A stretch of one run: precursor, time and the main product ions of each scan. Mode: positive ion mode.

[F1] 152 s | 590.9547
# DOMINANT (above 50% of base peak)
590.9554 148.0575
# MAJOR (20-50%)
512.2063 187.1179 588.7824 556.3019 517.9008 530.7656 216.0911 344.6841 136.0777 408.2300 169.1083 444.8925 114.0963 469.7397 465.2762 123.0856 440.2278 159.0909 282.0934 487.2106
# MINOR (5-20%)
129.1015 352.2288 130.1018 326.1300 387.0341 291.0594

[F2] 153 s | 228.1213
# DOMINANT (above 50% of base peak)
228.1194
# MINOR (5-20%)
209.1133 209.9504 163.1096 145.0082 118.9399
# TRACE (below 5%)
145.9319

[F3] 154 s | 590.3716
# DOMINANT (above 50% of base peak)
590.3748
# MINOR (5-20%)
396.2720 228.1281 581.1102 440.2346 196.0589 126.0560 184.0678 176.1217 227.1021 219.1531 203.1422 278.0949 506.6970 158.0918 460.2223 542.2861 415.1685 121.0829 588.2869
# TRACE (below 5%)
331.1767 129.0959 240.0894 302.1516 495.1410 542.7630 348.2057 352.2267

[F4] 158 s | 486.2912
# DOMINANT (above 50% of base peak)
486.2883 248.1508 292.1783
# MAJOR (20-50%)
336.2032 204.1239 293.1848 442.2625 160.0940
# MINOR (5-20%)
229.1164 249.1544 458.2888 283.1463 446.1792 381.0071 301.0917 131.0790 414.2751 228.1168 103.0382 116.0741 245.0754 281.1382 469.3205 447.1272 430.1707 405.1933 143.1186 187.0726

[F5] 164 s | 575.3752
# DOMINANT (above 50% of base peak)
530.3189
# MAJOR (20-50%)
336.1978 531.3205 560.3273 292.1751
# MINOR (5-20%)
248.1495 502.3196 380.2336 204.1255 561.3365 557.8147 573.2543 160.0975 247.1315 572.1017 322.1985 337.1969 234.1353 520.3082 560.5883 573.5522 538.7634 293.1767 220.1632
# TRACE (below 5%)
443.1270 330.2111 572.3184 230.1155

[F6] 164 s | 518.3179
# DOMINANT (above 50% of base peak)
518.3173
# MINOR (5-20%)
473.2554 103.0360 191.0875 218.1418 223.1528 107.0701 132.0727 188.1354
# TRACE (below 5%)
219.1328 508.3077 262.1574 474.2168 327.2148 226.1157 297.1662 147.9723 239.1445 478.2093 308.1879 340.0458 198.0565 365.0876 474.2615 225.1313 413.1678 500.2695 444.9553

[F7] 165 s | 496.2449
# DOMINANT (above 50% of base peak)
496.2470 437.2372 228.1250 261.1639 89.0581
# MAJOR (20-50%)
493.2318 438.2397 311.2134 306.1587 432.9799 465.2119 267.1136 454.6646 229.1248 193.0954 237.0675 136.0708 236.1774 391.2052 449.1197 305.1581 308.1173 451.1349
# MINOR (5-20%)
379.1679 494.1738 326.1869 394.9948 349.2098

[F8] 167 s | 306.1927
# DOMINANT (above 50% of base peak)
306.1889
# MINOR (5-20%)
170.1170 285.0822 185.1152 244.1564 304.1491 288.1816 289.2745 220.0230 234.0696 125.0966 289.1055 113.0586 182.0865 158.1522 188.1318 129.0519 292.2104 147.1168 214.1700 259.1164 262.1793 270.1641 205.1222 286.0963

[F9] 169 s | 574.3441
# DOMINANT (above 50% of base peak)
574.3438 292.1724
# MAJOR (20-50%)
336.2029 204.1219 248.1548 293.1802 380.2262
# MINOR (5-20%)
530.3306 220.1503 424.2494 337.2061 546.3647 446.2567 468.2864 546.3917 535.6415 210.1056 271.1729 389.1181 306.1841 341.8749 175.1142 380.9471 403.1639 556.2913 120.0816 328.1898 321.1660

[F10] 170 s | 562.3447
# DOMINANT (above 50% of base peak)
562.3376
# MINOR (5-20%)
544.3204 103.0395 324.1239 560.1849 525.2554 545.3176 546.3448 330.1735 176.0397 157.1019 309.1493 323.1495 173.0903 371.1867 278.0855 471.2977 228.1254 116.0733 221.1361 182.0814 435.2041 350.2251 356.1813 517.2949 516.3174 316.8200 560.3147

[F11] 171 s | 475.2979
# DOMINANT (above 50% of base peak)
238.1072 228.1212
# MAJOR (20-50%)
120.0941 120.0813 239.1108 270.1669 473.2993 87.0466
# MINOR (5-20%)
271.1685 459.2548 342.0172 305.0791 174.0755 131.0543 192.1015 425.7239 164.0810 193.1114 337.1091 197.0924 362.1987 411.9821 224.0496 287.0870 184.1096 225.1637 395.2232 207.0834

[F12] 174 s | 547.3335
# DOMINANT (above 50% of base peak)
547.3303
# MAJOR (20-50%)
177.1112 133.0836
# MINOR (5-20%)
221.1360 353.2137 294.1916 427.2867 531.3147 503.3075 287.1662 169.1331 545.3196 527.5181 500.2952 115.9598 310.1887 367.7219 442.2957 337.2034 341.1377 120.0797 505.3108 181.1343 203.1286 475.0811 171.1234 90.0630 261.0727

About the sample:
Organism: Homo sapiens
Instrument: maXis
Preparation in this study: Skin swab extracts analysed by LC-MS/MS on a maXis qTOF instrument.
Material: skin swab extract
Dataset: skin swabs
Repository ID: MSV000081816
